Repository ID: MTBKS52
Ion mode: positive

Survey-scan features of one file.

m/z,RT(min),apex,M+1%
137.967,8.96,4.1e0,-
159.962,8.97,2.1e1,-
111.975,8.97,1.4e1,-
155.993,8.97,7.1e0,-
178.984,8.97,4.1e0,-
139.991,8.98,1.7e1,-
112.015,9.00,8.9e1,-
259.889,9.00,7.1e0,-
100.014,9.01,1.2e1,-
158.008,9.01,3.3e1,-
127.968,9.01,7.1e0,-
130.032,9.01,5.6e0,-
117.939,9.02,1.4e1,-
100.510,9.03,2.5e1,-
258.905,9.03,1.8e1,-
101.006,9.03,4.1e0,-
466.225,9.04,8.2e1,-
143.959,9.04,2.2e1,-
105.068,9.04,2.0e1,-
221.053,9.04,1.2e1,-
115.962,9.04,9.3e0,-
142.977,9.04,7.1e0,-
432.242,9.05,9.2e1,-
113.967,9.05,4.8e1,-
475.206,9.05,7.0e0,-
110.022,9.06,4.9e1,-
102.094,9.06,9.1e0,-
188.964,9.10,7.1e0,-
128.957,9.11,4.4e1,-
411.152,9.11,1.0e1,-
159.966,9.12,2.5e1,-
113.018,9.12,1.4e1,-
154.999,9.12,2.6e1,-
129.043,9.12,1.1e1,-
110.018,9.14,5.5e1,-
111.518,9.14,2.6e1,-
171.991,9.14,2.5e1,-
143.970,9.14,2.2e1,-
112.518,9.14,1.4e1,-
110.523,9.14,8.1e0,-
